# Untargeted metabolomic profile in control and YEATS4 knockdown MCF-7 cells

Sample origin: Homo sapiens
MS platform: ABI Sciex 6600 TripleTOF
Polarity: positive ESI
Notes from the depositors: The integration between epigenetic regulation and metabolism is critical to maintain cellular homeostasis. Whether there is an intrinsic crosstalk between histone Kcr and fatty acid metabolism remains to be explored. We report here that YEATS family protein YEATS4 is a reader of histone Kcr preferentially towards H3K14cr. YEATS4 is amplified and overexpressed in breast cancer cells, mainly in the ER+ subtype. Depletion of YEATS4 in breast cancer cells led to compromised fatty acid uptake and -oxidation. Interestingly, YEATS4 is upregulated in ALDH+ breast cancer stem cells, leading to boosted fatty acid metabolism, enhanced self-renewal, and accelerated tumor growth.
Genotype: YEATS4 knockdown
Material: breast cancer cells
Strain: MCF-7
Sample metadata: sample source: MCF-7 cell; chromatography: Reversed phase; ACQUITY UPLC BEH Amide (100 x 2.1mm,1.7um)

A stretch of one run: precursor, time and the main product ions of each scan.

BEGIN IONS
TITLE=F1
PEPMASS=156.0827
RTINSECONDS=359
56.0501 79
66.0347 20
68.0507 38
81.0474 71
82.0551 191
83.0626 654
93.0483 398
95.0627 70
110.0757 999
END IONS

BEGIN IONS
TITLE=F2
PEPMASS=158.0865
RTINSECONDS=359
54.0347 17
56.0511 93
66.0370 17
68.0530 33
81.0462 86
82.0538 160
83.0639 623
84.0647 48
85.0702 21
93.0469 409
95.0600 74
110.0742 999
111.0806 21
112.0752 30
END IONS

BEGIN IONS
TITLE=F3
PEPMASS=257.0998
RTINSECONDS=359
44.0494 74
56.9088 25
62.0616 25
63.8861 25
80.0648 25
81.0360 25
83.0601 25
84.0428 25
85.0779 999
93.0496 50
98.9800 74
103.0906 124
112.0812 50
125.0029 460
END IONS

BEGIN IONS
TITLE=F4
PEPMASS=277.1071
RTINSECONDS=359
49.9547 56
57.0360 113
65.9651 56
66.9366 56
70.0688 56
71.0604 56
74.0603 226
76.0423 56
85.0818 113
99.0583 999
102.0586 56
110.0639 56
125.0029 113
157.0514 113
END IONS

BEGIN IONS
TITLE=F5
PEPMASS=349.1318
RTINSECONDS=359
76.0215 264
77.9389 106
80.0535 106
84.0454 999
99.0556 211
102.0544 106
130.0542 807
142.0355 958
147.0825 264
170.0357 462
171.0819 877
227.0575 158
245.0645 211
252.1017 158
END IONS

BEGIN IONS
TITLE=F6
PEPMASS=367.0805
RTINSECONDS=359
154.9818 301
165.9953 131
168.0095 779
178.9872 131
181.9873 999
196.0195 206
197.9881 131
213.1318 131
228.0772 131
250.0730 164
260.0514 131
277.0785 441
321.0683 131
323.0961 131
END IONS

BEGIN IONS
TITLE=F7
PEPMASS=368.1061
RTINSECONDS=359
70.0664 59
155.9806 59
165.9972 89
166.9927 59
168.0113 89
169.0165 118
181.9949 89
182.9916 89
191.0478 118
196.0175 59
200.0500 999
219.9999 59
234.0480 59
263.0675 89
END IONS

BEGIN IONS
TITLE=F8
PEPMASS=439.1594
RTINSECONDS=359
81.0032 32
85.1077 32
132.1736 32
133.0848 32
134.8627 65
145.9530 32
156.0824 32
159.0656 32
179.0116 32
181.9911 32
200.0580 65
300.9656 65
334.0498 65
439.1577 999
END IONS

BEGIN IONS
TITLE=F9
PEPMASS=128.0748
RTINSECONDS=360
41.0602 214
44.0512 250
44.9739 214
46.9835 214
48.0365 214
54.0368 214
55.0560 999
55.9333 214
59.0575 250
68.0483 250
77.0283 250
82.0678 999
108.0663 250
115.9011 500
END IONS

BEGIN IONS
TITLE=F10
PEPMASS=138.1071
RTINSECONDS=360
41.0377 137
43.0303 137
55.0153 137
68.0507 411
82.0640 137
83.0626 274
93.0374 137
94.0636 137
95.0626 999
96.0490 137
108.0882 137
109.0650 137
122.0491 137
138.1102 137
END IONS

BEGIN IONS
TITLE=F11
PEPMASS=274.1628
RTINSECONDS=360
60.0585 177
70.0664 999
112.0930 266
114.1077 177
115.0916 177
116.0782 354
120.0853 266
130.0525 177
158.1009 354
167.9929 177
170.0081 177
175.1218 799
180.9856 354
183.9909 177
END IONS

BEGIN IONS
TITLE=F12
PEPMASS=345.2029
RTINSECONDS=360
60.0585 250
62.0327 250
67.0861 250
70.0687 999
72.0817 500
98.9814 500
110.0741 500
116.0722 750
143.1212 500
175.1273 750
177.0332 750
191.0457 750
214.1422 500
215.1202 999
END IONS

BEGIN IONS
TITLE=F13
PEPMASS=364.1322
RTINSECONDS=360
40.0471 84
74.0070 168
76.0202 84
84.0491 84
87.0452 84
88.0274 84
114.0401 551
115.0253 84
130.0525 168
132.0555 168
171.0689 168
217.0746 999
289.0895 252
353.7213 168
END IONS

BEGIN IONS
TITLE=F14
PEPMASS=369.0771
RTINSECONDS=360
83.0626 271
156.9773 271
167.9875 181
170.0062 579
180.9856 181
183.9832 999
191.0476 181
198.0216 271
200.0439 271
201.0450 181
252.0658 362
264.0666 362
279.0679 362
325.0921 271
END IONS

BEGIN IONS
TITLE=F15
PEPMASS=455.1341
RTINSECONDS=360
50.9408 500
52.0228 500
63.9883 500
69.9276 500
101.0657 500
110.0712 500
116.0706 500
126.0593 500
133.0652 500
134.8691 999
143.0001 500
151.0528 500
158.0832 500
167.1179 500
END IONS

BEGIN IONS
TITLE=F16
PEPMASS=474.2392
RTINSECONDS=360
40.9720 250
55.8965 250
81.9456 250
102.0529 250
127.9170 250
129.1007 250
155.1251 250
173.0358 250
175.1553 250
185.0963 999
201.0988 500
256.1363 749
328.0533 500
357.1339 500
END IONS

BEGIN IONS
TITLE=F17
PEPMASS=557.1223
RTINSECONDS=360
85.0390 44
113.1250 44
115.0222 44
133.0668 44
142.9716 44
168.8885 44
174.1801 44
200.0479 44
380.0710 88
389.0636 999
402.0604 88
411.0430 132
421.0932 88
557.1194 218
END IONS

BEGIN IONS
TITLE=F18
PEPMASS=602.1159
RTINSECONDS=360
136.0698 266
156.1631 133
178.0482 133
191.0496 133
206.2411 133
214.1278 133
226.1582 133
232.0954 266
234.0220 133
348.0771 266
389.0691 398
391.0565 266
428.0576 999
524.0877 398
END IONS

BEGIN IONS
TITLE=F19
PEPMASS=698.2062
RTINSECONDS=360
52.9258 124
156.8488 124
279.7845 124
287.0834 124
298.1899 124
310.1702 124
327.1452 124
369.1420 248
384.0816 248
448.3465 248
504.3018 372
530.1440 816
543.1304 372
552.1251 999
END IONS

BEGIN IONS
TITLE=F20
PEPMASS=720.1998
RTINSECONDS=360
176.1256 139
183.1188 139
191.0496 278
368.1032 417
375.0845 278
384.0651 278
527.1550 278
530.1505 278
536.1602 804
543.1271 278
552.1382 999
574.1384 278
675.9063 278
698.1920 278
END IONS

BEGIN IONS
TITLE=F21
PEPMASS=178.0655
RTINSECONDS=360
48.0637 333
57.0360 999
61.0120 333
69.9370 333
74.0639 666
83.0638 333
88.0234 333
96.0463 666
106.0683 333
114.0371 333
120.0622 333
130.8905 333
132.0588 333
133.0490 666
END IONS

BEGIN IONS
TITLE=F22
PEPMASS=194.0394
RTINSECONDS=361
57.0572 500
59.0531 500
88.0234 500
89.0138 999
90.9816 500
112.0231 500
122.9981 500
136.0763 500
148.0470 999
176.0249 500
178.0182 500
178.8836 500
185.8140 500
189.0270 500
END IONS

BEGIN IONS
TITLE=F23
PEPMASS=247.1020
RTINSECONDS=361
44.0494 524
56.0490 131
70.0546 131
72.0829 393
74.0336 262
84.0453 999
86.0633 393
88.0393 393
100.0778 393
114.0611 393
116.0706 393
136.0648 524
184.1014 262
220.0018 262
END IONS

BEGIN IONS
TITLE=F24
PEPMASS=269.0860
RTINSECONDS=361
56.0353 333
59.0499 333
70.9278 333
80.0484 333
81.0474 333
84.0479 333
86.0607 666
88.0419 333
98.9897 333
110.0756 999
114.0641 333
122.0724 999
123.0604 333
136.0271 333
END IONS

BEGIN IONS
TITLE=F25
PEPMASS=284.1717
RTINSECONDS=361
44.0512 169
45.0351 169
70.0687 999
85.0312 337
100.0257 674
110.0741 505
118.0336 337
124.0133 337
130.1279 674
141.1090 337
146.0361 337
184.0481 337
187.1151 674
210.0977 337
END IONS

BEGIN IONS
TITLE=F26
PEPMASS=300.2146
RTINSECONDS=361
43.0552 250
45.0304 250
46.0681 250
57.9781 250
69.0747 250
70.0652 999
79.8750 250
83.0856 250
88.0881 500
89.0509 250
116.0752 749
162.1412 500
213.1316 749
255.1565 500
END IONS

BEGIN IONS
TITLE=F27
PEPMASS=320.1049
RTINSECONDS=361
58.9992 333
68.0518 666
84.0479 666
88.0274 666
102.0373 333
114.0551 999
116.0207 333
120.0607 333
124.0007 333
126.0420 666
129.0129 333
142.0538 666
156.0753 666
162.0249 666
END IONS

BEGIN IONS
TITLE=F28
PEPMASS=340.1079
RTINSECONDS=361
46.0538 200
52.0684 200
65.9799 200
70.0675 200
110.0859 200
121.0792 200
124.0133 400
130.0670 200
133.9990 200
141.0356 200
146.0666 200
185.0274 999
295.0965 400
322.0938 400
END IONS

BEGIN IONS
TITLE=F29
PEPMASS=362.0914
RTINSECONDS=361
53.0168 333
64.0040 333
83.0843 333
86.1011 666
120.0715 333
145.0408 333
147.0926 999
148.0709 333
172.0998 666
207.0209 666
270.0747 666
285.0037 999
289.1445 666
344.0822 999
END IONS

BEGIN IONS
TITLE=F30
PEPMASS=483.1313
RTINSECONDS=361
41.9156 23
55.0539 23
72.0864 23
109.0151 23
120.0684 23
127.0553 23
133.0928 23
143.1312 23
147.0875 23
155.0866 23
156.9526 23
176.0287 23
182.0857 70
483.1311 999
END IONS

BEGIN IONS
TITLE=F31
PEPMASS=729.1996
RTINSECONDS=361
59.9899 500
152.1516 250
207.2434 250
234.7342 250
265.9059 250
483.1342 999
527.1712 500
536.1765 500
545.1662 999
561.1337 999
574.1316 500
576.6633 500
583.1307 500
720.3638 500
END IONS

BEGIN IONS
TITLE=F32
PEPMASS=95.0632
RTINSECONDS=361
41.0305 500
42.0331 428
45.9051 500
46.9604 500
52.0248 428
54.0409 500
54.9674 428
55.9670 428
56.0753 428
57.9974 428
60.0520 428
67.0331 500
68.0542 999
78.0369 500
END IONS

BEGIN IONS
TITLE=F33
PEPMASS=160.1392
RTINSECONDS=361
43.0174 54
44.0513 37
45.0587 27
55.0560 999
58.0670 63
59.0510 254
60.0825 485
73.0658 15
83.0511 265
100.0778 12
101.0630 244
160.1361 51
END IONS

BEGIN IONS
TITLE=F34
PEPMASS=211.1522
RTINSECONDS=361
55.0550 917
56.0511 135
58.0648 135
59.0521 402
60.0825 999
72.0877 135
83.0511 710
84.0827 270
96.0835 202
101.0601 845
122.1020 202
124.1198 202
152.1361 536
160.1396 202
END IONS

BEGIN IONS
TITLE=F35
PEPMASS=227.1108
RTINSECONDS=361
51.9508 333
70.0652 666
84.0840 666
85.0312 333
87.0439 333
90.8798 333
96.0835 333
97.0530 333
98.9562 333
104.9812 333
107.0374 333
110.0727 666
124.0102 666
125.0154 999
END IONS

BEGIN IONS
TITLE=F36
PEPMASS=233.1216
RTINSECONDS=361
43.0146 51
46.0299 51
55.0560 203
60.0814 51
62.0693 51
64.0378 51
68.9183 51
70.0311 51
72.0817 999
76.9420 51
83.0613 51
86.0073 51
86.9089 51
129.0720 102
END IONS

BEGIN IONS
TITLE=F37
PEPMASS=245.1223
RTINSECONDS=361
56.9702 140
58.0681 140
59.0650 70
70.0664 847
72.0817 140
80.0485 70
84.0453 744
86.0607 999
98.9786 140
102.9693 210
116.0752 485
124.0133 280
132.0685 210
142.0372 210
END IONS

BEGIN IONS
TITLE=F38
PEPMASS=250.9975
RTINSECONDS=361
59.0488 291
72.0865 97
84.0324 97
86.0868 97
120.0838 97
125.0735 97
127.0887 97
127.9297 97
135.1011 97
141.0540 97
144.0525 97
167.0362 97
196.9690 860
223.9803 999
END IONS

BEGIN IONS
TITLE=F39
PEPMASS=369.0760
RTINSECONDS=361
85.8757 156
152.9797 156
156.9756 234
170.0045 390
180.9875 390
183.9852 999
191.0477 156
198.0137 156
201.0550 234
241.1596 234
262.0495 156
264.0713 234
279.0657 156
352.1901 156
END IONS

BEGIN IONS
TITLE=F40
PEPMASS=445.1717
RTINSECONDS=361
59.0456 500
90.9334 500
98.9604 500
102.0444 500
104.1104 999
145.0426 500
147.0688 500
171.0671 500
177.8233 500
183.1493 500
183.9223 500
184.0710 500
200.0519 999
280.1090 999
END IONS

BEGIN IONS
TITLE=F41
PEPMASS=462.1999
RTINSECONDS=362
57.0318 137
61.0329 137
73.0286 343
97.0308 999
115.0404 730
133.0572 447
145.0511 343
163.0606 274
211.0645 343
241.0854 206
295.1087 274
341.0261 343
402.9825 206
429.1051 206
END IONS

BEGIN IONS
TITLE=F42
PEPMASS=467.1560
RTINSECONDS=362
104.1090 9
105.1123 14
133.0507 9
185.0466 9
203.0627 14
221.0245 9
280.0996 19
287.0740 51
295.1136 9
304.0331 9
335.1088 55
449.1505 26
467.1532 999
END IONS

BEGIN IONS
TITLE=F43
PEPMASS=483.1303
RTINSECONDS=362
83.9848 51
104.1162 102
106.1465 51
129.1167 51
132.1380 51
146.9070 51
147.0791 102
159.1435 51
191.0419 102
287.0955 102
335.1242 102
449.1564 102
467.1502 826
483.1252 999
END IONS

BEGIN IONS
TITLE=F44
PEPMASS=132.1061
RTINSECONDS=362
41.0404 718
43.0330 140
44.0513 999
55.0571 105
58.0702 105
62.9303 105
67.0585 70
68.0518 972
69.0712 298
73.0682 140
77.0456 70
79.0582 105
84.0492 140
86.0620 386
END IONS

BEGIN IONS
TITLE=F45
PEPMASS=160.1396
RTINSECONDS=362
43.0192 71
44.0503 42
45.0587 26
55.0560 999
58.0659 43
59.0510 216
60.0825 482
83.0523 287
101.0630 228
160.1379 46
END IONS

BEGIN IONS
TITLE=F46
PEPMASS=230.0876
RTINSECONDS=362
42.0340 18
44.0531 18
53.0455 18
55.0539 999
56.0427 18
57.0318 35
58.0659 481
59.0499 433
60.0814 383
70.0652 70
83.0498 371
101.0630 334
128.0029 35
160.1379 70
END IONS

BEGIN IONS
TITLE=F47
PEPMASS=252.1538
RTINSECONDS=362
43.0220 59
58.0691 119
60.0814 59
68.9930 59
73.0358 59
86.0972 119
98.0426 59
101.0644 119
104.1104 999
107.0374 59
115.0434 59
130.0205 59
132.1073 385
195.0094 119
END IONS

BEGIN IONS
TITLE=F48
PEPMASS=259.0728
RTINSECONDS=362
60.0825 90
61.0845 43
71.0746 20
86.0985 111
87.1016 193
98.9870 45
104.1104 582
105.1137 999
125.0028 390
126.0073 116
166.0641 37
167.0726 60
184.0767 55
185.0849 116
END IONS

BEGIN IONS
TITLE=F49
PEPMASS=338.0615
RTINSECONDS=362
60.0814 90
61.0834 36
86.0998 137
87.1016 291
104.1090 386
105.1137 999
125.0060 521
126.0073 206
131.0498 72
166.0695 72
167.0726 163
184.0844 54
185.0830 321
192.0513 54
END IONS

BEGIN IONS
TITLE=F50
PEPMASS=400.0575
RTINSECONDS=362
41.0359 163
53.9727 163
70.0676 163
84.0427 163
86.0985 651
101.0630 163
103.8568 163
104.1061 325
122.8766 163
132.8967 163
143.1044 163
144.1486 163
221.0245 488
340.9794 999
END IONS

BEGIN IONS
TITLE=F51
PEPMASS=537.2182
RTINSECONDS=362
86.0985 11
104.1104 103
221.0266 79
280.1043 999
537.2153 30
END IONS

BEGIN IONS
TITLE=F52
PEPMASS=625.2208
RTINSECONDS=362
104.1104 80
221.0266 82
280.1043 999
457.1621 17
537.2088 54
END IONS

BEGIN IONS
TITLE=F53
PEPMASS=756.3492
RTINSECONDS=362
104.1104 105
164.8150 35
173.8539 35
194.0861 35
280.1043 222
296.0849 70
468.2048 70
486.2129 70
555.2371 70
573.2398 70
591.2632 70
720.3226 70
738.3427 70
756.3495 999
END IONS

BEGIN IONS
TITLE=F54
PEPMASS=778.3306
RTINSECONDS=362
102.8723 61
104.1119 92
132.0314 31
166.1202 31
225.0459 31
258.1150 31
280.0949 92
521.1386 61
529.0866 198
610.2076 61
632.1863 92
705.2806 61
756.3495 152
778.3328 999
END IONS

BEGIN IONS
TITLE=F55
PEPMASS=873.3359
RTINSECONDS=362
104.1119 67
207.2111 44
280.0973 144
324.3325 44
448.1682 67
529.0801 67
537.2120 346
616.2318 220
616.4097 44
624.1625 67
705.2731 395
727.2454 44
778.3210 89
873.3352 999
END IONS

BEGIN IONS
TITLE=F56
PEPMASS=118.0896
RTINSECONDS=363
41.0449 34
42.0358 17
43.0220 34
44.0522 43
53.0393 26
55.0570 999
56.0521 548
57.0402 26
58.0670 346
59.0510 334
72.0840 46
82.0690 26
83.0536 26
118.0916 34
END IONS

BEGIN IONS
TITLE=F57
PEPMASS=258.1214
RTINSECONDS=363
45.0351 17
60.0825 166
71.0746 39
86.0998 481
98.9869 54
104.1161 999
125.0043 818
166.0694 141
184.0804 252
END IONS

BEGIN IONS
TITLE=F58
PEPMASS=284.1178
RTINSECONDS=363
60.0825 115
71.0746 25
86.0998 262
98.9869 26
101.0431 18
104.1104 999
125.0043 301
166.0676 107
184.0786 109
207.0290 16
266.1053 16
284.1170 15
END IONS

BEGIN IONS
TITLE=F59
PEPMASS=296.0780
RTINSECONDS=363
60.0836 14
71.0734 32
86.0998 406
104.1089 999
125.0012 24
149.0267 14
162.9493 19
166.0676 19
184.0804 14
237.0004 70
296.0751 24
END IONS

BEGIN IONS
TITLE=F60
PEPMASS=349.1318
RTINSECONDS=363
76.0214 121
84.0479 478
104.1133 78
126.0593 137
130.0541 479
142.0354 867
162.0285 75
170.0300 387
171.0817 999
179.0566 87
199.0552 100
227.0594 124
229.0714 115
245.0687 204
END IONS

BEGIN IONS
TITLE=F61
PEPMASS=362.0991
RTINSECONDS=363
60.0814 98
71.0746 90
86.0985 999
104.1089 286
125.0028 211
166.0694 326
179.0246 131
184.0804 237
228.9863 111
266.1030 310
266.9933 229
285.0084 436
344.0874 582
362.0988 425
END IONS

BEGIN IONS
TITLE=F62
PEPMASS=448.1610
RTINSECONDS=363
86.0985 149
104.1104 392
105.1123 19
125.0028 29
166.0694 29
179.0303 29
198.9858 29
221.0223 459
266.1053 38
267.0048 38
280.1042 999
285.0084 110
344.0874 48
362.1015 54
END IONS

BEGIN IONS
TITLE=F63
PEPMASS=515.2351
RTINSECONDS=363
104.1104 197
258.1216 999
515.2359 11
END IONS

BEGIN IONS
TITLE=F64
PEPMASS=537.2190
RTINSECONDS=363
104.1104 127
221.0265 86
258.1216 27
280.1042 999
537.2216 34
END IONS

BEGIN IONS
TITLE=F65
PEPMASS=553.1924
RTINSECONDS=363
104.1104 137
221.0286 32
237.0004 64
280.1042 292
296.0775 999
537.2216 18
END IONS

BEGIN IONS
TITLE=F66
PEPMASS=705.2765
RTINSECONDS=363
104.1089 199
191.0476 18
221.0390 24
236.9982 75
280.1018 637
296.0775 933
361.2195 71
448.1590 999
456.0868 83
500.1350 18
537.2150 562
545.1793 68
559.1878 24
705.2690 731
END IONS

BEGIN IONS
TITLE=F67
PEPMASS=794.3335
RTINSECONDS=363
104.1089 26
280.1042 77
361.2275 16
537.2150 850
794.3322 999
END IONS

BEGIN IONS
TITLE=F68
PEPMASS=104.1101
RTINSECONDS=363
41.0116 18
41.9202 21
42.0349 21
43.0210 41
44.0512 293
45.0361 394
57.8979 41
58.0659 981
59.0758 114
59.9094 21
60.0836 999
77.0184 21
80.0786 21
104.1133 103
END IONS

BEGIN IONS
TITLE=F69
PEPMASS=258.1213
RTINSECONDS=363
45.0351 21
60.0836 169
71.0758 47
86.0998 578
98.9869 59
104.1190 999
125.0043 891
166.0694 162
184.0804 305
END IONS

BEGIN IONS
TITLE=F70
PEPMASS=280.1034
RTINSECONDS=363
60.0836 61
71.0746 26
86.0998 297
98.9897 29
104.1104 999
125.0043 256
166.0713 75
184.0804 88
221.0286 525
END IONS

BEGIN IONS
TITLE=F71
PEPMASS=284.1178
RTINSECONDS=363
60.0814 146
71.0710 49
86.0985 999
101.0417 357
104.1089 347
125.0043 576
166.0676 318
184.0786 293
207.0310 185
221.0265 500
225.0457 31
236.0926 62
266.1053 210
284.1194 176
END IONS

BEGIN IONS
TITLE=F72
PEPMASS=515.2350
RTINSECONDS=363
104.1104 248
258.1216 999
515.2359 15
END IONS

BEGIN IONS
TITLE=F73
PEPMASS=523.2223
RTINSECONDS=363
86.0972 13
104.1104 200
240.1087 19
258.1193 999
266.1030 33
310.1306 82
369.2095 16
464.1416 59
515.2455 21
523.2194 69
END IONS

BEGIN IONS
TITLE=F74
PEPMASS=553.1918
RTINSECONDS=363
104.1104 129
237.0026 71
296.0775 999
END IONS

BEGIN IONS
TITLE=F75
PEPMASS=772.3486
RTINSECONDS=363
104.1089 14
258.1193 126
296.0775 45
515.2327 999
772.3412 11
END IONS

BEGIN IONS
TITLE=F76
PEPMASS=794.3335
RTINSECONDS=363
104.1089 29
280.1042 81
361.2302 11
515.2359 20
537.2183 789
794.3361 999
END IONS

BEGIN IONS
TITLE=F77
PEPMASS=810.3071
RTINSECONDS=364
104.1075 32
221.0265 17
280.1018 81
296.0751 293
361.2195 29
537.2150 855
553.1921 765
794.3322 999
810.3107 356
END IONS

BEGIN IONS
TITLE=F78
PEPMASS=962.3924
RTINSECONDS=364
104.1089 25
258.1171 16
280.1042 16
296.0823 105
361.2249 33
448.1620 41
537.2280 41
553.1921 632
705.2765 557
713.2036 25
794.3401 210
802.3055 25
810.2987 304
962.3890 999
END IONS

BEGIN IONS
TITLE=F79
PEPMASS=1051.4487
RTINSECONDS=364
537.2150 16
794.3322 503
1051.4462 999
END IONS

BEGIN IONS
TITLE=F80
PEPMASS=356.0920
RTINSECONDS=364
60.0858 34
86.1011 34
104.1104 999
136.9384 34
162.9547 324
180.9724 23
192.9659 140
208.0130 34
222.0286 57
222.9845 23
236.9962 57
281.0507 23
296.0728 57
297.0263 23
END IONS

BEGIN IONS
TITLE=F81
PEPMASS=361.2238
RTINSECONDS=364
60.0825 31
86.0972 90
104.1104 999
125.0044 18
162.9512 22
166.0677 18
178.0276 18
184.0786 30
221.0224 31
265.1068 38
265.9977 23
280.1043 21
284.0153 37
343.0977 51
END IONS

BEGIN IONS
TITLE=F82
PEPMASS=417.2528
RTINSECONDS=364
60.0803 26
86.0998 13
101.0644 26
104.1104 181
160.1396 999
166.0677 19
221.0266 13
265.1046 13
280.0996 19
343.0847 13
361.0942 13
END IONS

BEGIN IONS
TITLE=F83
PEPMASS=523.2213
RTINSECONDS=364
86.0985 213
104.1090 330
105.1094 34
122.0818 51
160.1396 101
240.1088 235
258.1195 85
259.1297 68
266.1055 423
310.1332 999
355.1819 68
369.2097 239
464.1418 828
523.2196 939
END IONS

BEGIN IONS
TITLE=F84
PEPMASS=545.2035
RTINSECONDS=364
86.0985 133
104.1119 999
221.0245 133
237.0070 133
280.1067 756
296.0800 814
310.1357 260
427.0464 839
464.1479 166
486.1292 449
523.2196 223
537.2120 498
538.2288 133
545.2090 176
END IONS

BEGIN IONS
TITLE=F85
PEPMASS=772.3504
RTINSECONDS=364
104.1090 13
258.1172 125
515.2330 999
END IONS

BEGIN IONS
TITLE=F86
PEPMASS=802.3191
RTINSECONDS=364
104.1104 19
258.1172 123
280.0996 19
296.0825 37
297.0772 12
361.2251 12
515.2394 999
537.2088 53
545.2025 109
553.1891 85
772.3533 19
794.3246 85
795.3390 36
802.3139 132
END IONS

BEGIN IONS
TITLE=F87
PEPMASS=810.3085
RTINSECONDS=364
104.1119 17
296.0776 497
361.2277 26
553.1924 999
810.3112 502
END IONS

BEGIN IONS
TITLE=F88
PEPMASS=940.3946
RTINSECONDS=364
104.1076 30
296.0776 263
537.2055 39
545.1762 20
551.4749 30
553.1924 610
682.4442 20
683.2815 49
691.2321 20
735.2336 61
794.3207 999
802.3139 39
810.3151 396
940.3907 250
END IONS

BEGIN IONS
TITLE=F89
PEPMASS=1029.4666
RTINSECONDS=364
186.9326 11
226.2830 11
239.7714 11
258.1172 54
269.9640 11
275.3173 11
515.2362 999
516.2319 21
536.1800 21
769.9688 21
772.3611 723
794.3088 123
940.4037 60
1029.4611 978
END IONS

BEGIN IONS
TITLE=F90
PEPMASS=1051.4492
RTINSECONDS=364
537.2186 18
794.3365 546
1051.4467 999
END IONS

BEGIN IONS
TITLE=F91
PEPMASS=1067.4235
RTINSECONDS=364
296.0825 22
537.2316 37
553.1957 28
794.3365 751
810.2991 249
1051.4421 999
1067.4247 293
END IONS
